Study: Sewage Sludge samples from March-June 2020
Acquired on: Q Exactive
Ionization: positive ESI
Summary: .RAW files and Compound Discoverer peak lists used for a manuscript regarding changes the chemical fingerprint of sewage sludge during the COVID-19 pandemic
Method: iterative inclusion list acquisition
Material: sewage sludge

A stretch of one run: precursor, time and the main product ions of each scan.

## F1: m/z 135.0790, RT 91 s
56.0378|2% / 67.0425|2% / 68.0377|1% / 81.0453|1% / 83.0246|3% / 84.0324|12% / 93.0452|93% / 94.0530|90% / 95.0608|4% / 108.0685|2% / 109.0399|1% / 112.0635|1% / 135.0789|100%

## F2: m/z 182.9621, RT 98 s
58.0660|2% / 84.0814|2% / 84.9602|2% / 105.0036|4% / 113.9636|3% / 116.9886|2% / 123.0139|2% / 125.1049|2% / 126.0525|12% / 131.9741|3% / 134.9987|42% / 139.0209|2% / 144.9827|3% / 153.0092|55% / 154.9072|18% / 154.9677|2% / 155.9746|1% / 162.9935|100% / 169.8943|2% / 172.9773|5% / 181.0040|4%

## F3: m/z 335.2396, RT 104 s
58.0660|36% / 60.0564|3% / 70.0658|3% / 104.0709|12% / 116.0707|3% / 130.0972|1% / 150.0134|1% / 158.0922|2% / 161.1282|100% / 175.1186|21% / 198.8759|1% / 335.2396|5%

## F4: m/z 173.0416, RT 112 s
56.0504|1% / 70.0659|89% / 72.0815|3% / 74.0609|1% / 82.0656|2% / 84.0450|2% / 84.0812|3% / 90.9037|2% / 98.9845|4% / 110.0607|1% / 127.0506|1% / 127.0858|2% / 149.9404|2% / 173.0418|100%

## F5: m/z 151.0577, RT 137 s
56.0504|56% / 57.0537|62% / 61.0115|31% / 62.0109|7% / 62.0149|18% / 74.0244|4% / 74.0608|5% / 75.0276|3% / 75.0641|5% / 78.9677|6% / 85.0292|1% / 85.0484|1% / 86.0324|2% / 87.0270|3% / 88.0304|8% / 102.0553|12% / 103.0586|30% / 104.0532|31% / 105.0569|100% / 106.0407|2% / 133.0316|8% / 134.0352|89%

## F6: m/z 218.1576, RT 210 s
55.0551|8% / 70.0658|11% / 72.0815|100% / 73.0786|10% / 73.0849|61% / 218.1573|13%

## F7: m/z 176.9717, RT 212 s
66.9989|4% / 81.9786|4% / 90.9489|4% / 132.0810|14% / 147.1298|5% / 153.9558|5% / 160.0755|100%

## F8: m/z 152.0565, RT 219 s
85.0550|4% / 107.9604|15% / 152.0566|100%

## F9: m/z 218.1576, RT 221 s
55.0551|4% / 56.0584|4% / 70.0658|2% / 72.0815|100% / 73.0848|53% / 97.9547|1% / 118.0865|3% / 119.0899|3% / 172.1522|2% / 192.0122|2% / 218.1576|10%

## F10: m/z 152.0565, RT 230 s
55.9671|3% / 92.0500|4% / 107.9602|10% / 130.8251|4% / 152.0566|100%

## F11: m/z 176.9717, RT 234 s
92.0086|3% / 132.0446|6% / 132.0806|12% / 142.0648|4% / 146.1818|3% / 160.0754|100%

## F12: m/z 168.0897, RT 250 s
103.0546|3% / 104.0580|1% / 105.0612|3% / 109.0549|1% / 120.0808|100% / 121.0842|25% / 122.0877|79% / 131.0490|1% / 133.0554|5% / 151.0644|2% / 168.0916|9%

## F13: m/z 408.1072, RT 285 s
70.0215|7% / 90.9483|11% / 134.9737|13% / 180.0078|22% / 189.9923|28% / 203.9702|8% / 208.0025|100% / 232.0019|40% / 250.0134|22% / 290.0459|26% / 360.0292|8%

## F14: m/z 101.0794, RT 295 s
53.0395|3% / 55.0552|100% / 59.0500|33% / 73.0655|1% / 83.0498|20% / 101.0792|13%

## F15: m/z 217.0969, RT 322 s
145.0761|12% / 173.1068|5% / 199.0136|15% / 217.0970|100%

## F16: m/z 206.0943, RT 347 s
118.0657|3% / 119.0686|6% / 133.0842|4% / 144.0793|2% / 145.0841|11% / 146.0599|13% / 147.0633|51% / 160.0951|7% / 171.0633|4% / 188.0704|3% / 189.0737|100%

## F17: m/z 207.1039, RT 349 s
118.0655|4% / 119.0687|3% / 120.0720|2% / 132.0809|2% / 134.0875|2% / 144.0809|6% / 145.0840|2% / 146.0601|15% / 146.0875|7% / 147.0633|16% / 148.0660|33% / 159.0916|3% / 160.0945|1% / 161.0981|3% / 172.0661|3% / 189.0739|5% / 190.0761|100% / 190.1013|1% / 207.1028|2%

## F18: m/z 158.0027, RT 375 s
82.9206|3% / 97.0080|29% / 106.9921|16% / 121.0510|3% / 125.0025|100% / 150.1202|3%

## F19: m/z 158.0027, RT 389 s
59.9509|3% / 78.9975|4% / 80.9395|3% / 92.0122|3% / 97.0081|27% / 97.9131|3% / 106.9921|16% / 125.0025|100%

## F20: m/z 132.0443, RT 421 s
69.0704|4% / 72.9306|3% / 86.0970|100% / 90.9038|21% / 90.9482|3% / 99.0038|5% / 104.0498|4% / 122.0192|4% / 126.9244|5% / 132.0444|52%

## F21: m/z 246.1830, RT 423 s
69.0707|6% / 70.0740|3% / 86.0970|100% / 87.1003|64% / 132.1013|3% / 133.1052|3% / 200.1834|2%

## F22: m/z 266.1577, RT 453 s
52.0131|4% / 55.0552|9% / 72.0815|100% / 72.8753|5% / 73.0848|30% / 119.9460|5% / 120.0808|7% / 121.0838|9% / 126.0420|5% / 166.0861|8% / 167.0892|13% / 266.1582|8%

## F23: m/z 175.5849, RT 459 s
63.8951|27% / 86.0254|28% / 98.0968|50% / 113.0713|51% / 138.0216|32% / 139.0678|35% / 147.0630|33% / 153.0839|100% / 159.0757|41%

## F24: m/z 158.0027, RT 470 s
83.8291|3% / 97.0079|35% / 106.9926|14% / 125.0025|100%

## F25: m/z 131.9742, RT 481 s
61.9797|3% / 69.0703|3% / 72.0816|5% / 86.0970|100% / 88.0047|7% / 90.9039|19% / 90.9485|4% / 92.0124|3% / 97.0098|17% / 99.0037|3% / 108.9142|5% / 108.9586|3% / 110.8600|3% / 121.9663|4% / 122.0195|8% / 125.9613|3% / 126.9246|5% / 131.9739|4%

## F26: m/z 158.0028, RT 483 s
64.0897|3% / 97.0079|31% / 106.9924|14% / 125.0025|100%

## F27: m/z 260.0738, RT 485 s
69.0706|8% / 86.0971|16% / 157.0967|7% / 196.1530|11% / 242.1577|8% / 260.0734|100%

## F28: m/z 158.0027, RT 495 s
79.0686|3% / 97.0080|31% / 99.0567|3% / 106.9922|16% / 120.9318|3% / 125.0026|100% / 130.0648|4%

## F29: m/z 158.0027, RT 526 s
57.9896|3% / 92.0116|4% / 97.0079|38% / 106.9919|15% / 125.0024|100% / 127.9653|3%

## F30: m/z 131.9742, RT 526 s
62.9299|7% / 72.0814|3% / 72.9376|5% / 86.0971|100% / 88.0049|6% / 90.9039|27% / 90.9480|3% / 97.0099|14% / 98.0077|7% / 99.0038|7% / 106.0152|6% / 107.0131|5% / 108.9591|4% / 121.9661|7% / 122.0192|16% / 126.9246|5%

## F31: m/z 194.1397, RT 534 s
58.0659|3% / 133.9261|3% / 135.0441|10% / 149.0593|4% / 157.9220|3% / 167.9688|3% / 188.9245|10% / 194.1400|100%

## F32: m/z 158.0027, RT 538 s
60.9764|2% / 97.0079|34% / 106.9922|16% / 125.0025|100%

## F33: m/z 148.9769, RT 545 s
57.9847|16% / 59.0113|15% / 65.0394|19% / 75.0863|15% / 93.0707|17% / 121.0283|100% / 121.0393|17% / 143.9268|17%

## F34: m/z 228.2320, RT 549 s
50.9944|6% / 56.9063|5% / 59.0086|5% / 92.0128|12% / 131.9742|15% / 181.8646|7% / 228.2320|100%

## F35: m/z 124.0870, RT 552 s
55.9353|6% / 72.0986|4% / 90.9479|5% / 95.0496|12% / 96.0528|81% / 124.0870|100%

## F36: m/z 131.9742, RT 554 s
56.0860|3% / 56.9169|3% / 62.9300|6% / 69.0707|4% / 72.9379|6% / 86.0970|100% / 90.9036|27% / 93.0082|3% / 97.0089|7% / 99.0038|7% / 108.9142|6% / 108.9591|4% / 113.9644|4% / 114.8831|3% / 121.9664|6% / 122.0195|18% / 126.9249|5%

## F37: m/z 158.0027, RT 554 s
69.4322|2% / 75.5406|3% / 79.4853|3% / 88.8125|3% / 91.5391|3% / 92.3569|3% / 96.4333|3% / 97.0080|32% / 102.3839|3% / 106.9924|13% / 125.0025|100%

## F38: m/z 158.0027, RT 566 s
97.0081|30% / 106.9922|17% / 125.0025|100% / 130.0655|3%

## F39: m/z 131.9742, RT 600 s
70.0466|4% / 86.0970|100% / 90.9038|36% / 108.9140|5% / 113.9635|4% / 115.1232|4% / 118.0351|4% / 122.0194|15% / 126.9246|9% / 131.9748|4%

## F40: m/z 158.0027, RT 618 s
97.0080|40% / 106.9923|16% / 125.0025|100% / 130.9829|3%

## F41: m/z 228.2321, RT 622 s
85.0581|6% / 92.0112|12% / 126.0184|8% / 155.0157|19% / 182.1027|7% / 228.2312|100%

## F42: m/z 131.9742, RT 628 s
62.9298|10% / 72.0814|4% / 72.9380|5% / 86.0970|100% / 90.9038|31% / 93.0204|4% / 97.0100|6% / 99.0032|6% / 108.9144|8% / 121.9661|6% / 122.0192|12% / 126.9241|5%

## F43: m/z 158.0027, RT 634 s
78.9978|5% / 97.0079|35% / 106.9923|17% / 125.0025|100%

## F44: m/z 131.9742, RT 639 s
55.0334|3% / 62.9299|7% / 72.0813|4% / 86.0970|100% / 88.0049|4% / 90.9037|25% / 90.9483|4% / 92.0092|3% / 97.0099|14% / 98.0081|5% / 99.0038|4% / 106.0150|4% / 107.0255|5% / 121.9661|8% / 122.0194|11% / 126.9248|11% / 130.0284|7% / 131.9743|4%

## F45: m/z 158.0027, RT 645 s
73.0677|3% / 97.0080|32% / 106.9922|12% / 125.0025|100%

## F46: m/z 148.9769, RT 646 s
121.0284|62% / 121.0648|100%

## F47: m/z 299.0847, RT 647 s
211.1239|10% / 213.0478|9% / 255.0946|76% / 286.2408|7% / 299.0841|100%

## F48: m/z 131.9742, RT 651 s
62.9300|6% / 72.0815|4% / 72.9379|5% / 86.0969|100% / 88.0044|6% / 90.9038|34% / 90.9481|5% / 97.0098|14% / 98.0079|8% / 99.0039|5% / 108.9136|7% / 121.9663|8% / 122.0193|10% / 126.9249|6% / 126.9624|4%

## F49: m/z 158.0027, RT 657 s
55.0249|2% / 97.0082|32% / 106.9921|17% / 125.0025|100%

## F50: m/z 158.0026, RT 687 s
92.0105|5% / 97.0080|34% / 106.9921|18% / 125.0025|100% / 152.9978|4%

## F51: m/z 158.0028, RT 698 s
62.9476|3% / 70.9156|2% / 97.0080|37% / 106.9922|17% / 125.0026|100%

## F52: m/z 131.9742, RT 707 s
62.9298|9% / 72.9379|5% / 86.0970|100% / 90.9037|39% / 90.9483|5% / 97.0103|20% / 98.0075|10% / 108.9141|13% / 108.9590|4% / 121.9661|9% / 122.0192|12% / 126.9241|15% / 131.9741|5%

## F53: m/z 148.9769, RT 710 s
65.0395|16% / 93.0696|19% / 121.0286|100% / 121.0392|17%

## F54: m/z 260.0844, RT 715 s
60.0753|7% / 87.0750|16% / 129.0330|9% / 178.1151|14% / 179.1226|89% / 213.0836|100% / 214.0918|12% / 216.0834|16% / 216.8699|6% / 260.0840|26%

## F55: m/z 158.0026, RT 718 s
52.9031|2% / 53.9652|2% / 56.9047|2% / 62.0294|2% / 73.0783|3% / 97.0080|30% / 106.9923|11% / 113.0451|2% / 125.0025|100% / 158.0032|3%

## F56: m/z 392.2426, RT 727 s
57.0708|7% / 71.0863|13% / 116.9279|6% / 147.0802|9% / 149.0231|100% / 150.0263|42% / 167.0338|8% / 286.2584|7% / 300.8744|7% / 311.1593|9% / 347.1848|12%

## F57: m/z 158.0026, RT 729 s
54.0328|3% / 93.1156|3% / 97.0081|39% / 106.9922|20% / 125.0025|100% / 143.0139|4% / 155.1342|3%

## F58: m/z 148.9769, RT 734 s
65.0393|26% / 115.9702|19% / 121.0284|100%

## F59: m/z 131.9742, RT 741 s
62.9298|10% / 72.9377|5% / 86.0970|100% / 88.0048|9% / 90.9035|35% / 92.0093|5% / 92.0145|4% / 97.0099|27% / 98.0076|8% / 99.0035|6% / 106.0152|6% / 108.9140|5% / 113.9640|5% / 115.9645|5% / 121.9661|9% / 122.0194|12% / 126.8720|5% / 126.9247|9%

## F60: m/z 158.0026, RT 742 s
59.9457|3% / 87.0925|6% / 92.0108|5% / 97.0080|30% / 106.9922|15% / 125.0025|100%

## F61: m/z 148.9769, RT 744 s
50.0657|10% / 59.0275|13% / 93.0337|18% / 108.1424|12% / 111.0453|18% / 121.0286|100%

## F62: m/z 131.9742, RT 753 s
55.9034|4% / 62.9297|4% / 72.9379|6% / 86.0969|100% / 90.9036|31% / 90.9085|4% / 97.0097|12% / 98.0077|8% / 99.0038|7% / 100.0251|5% / 106.0152|8% / 108.9147|7% / 121.9664|10% / 122.0193|17% / 126.9242|15% / 128.0954|5%

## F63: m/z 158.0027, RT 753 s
62.0420|2% / 92.0091|4% / 97.0080|28% / 106.9923|17% / 107.9733|3% / 114.8746|3% / 125.0025|100% / 150.1327|3%
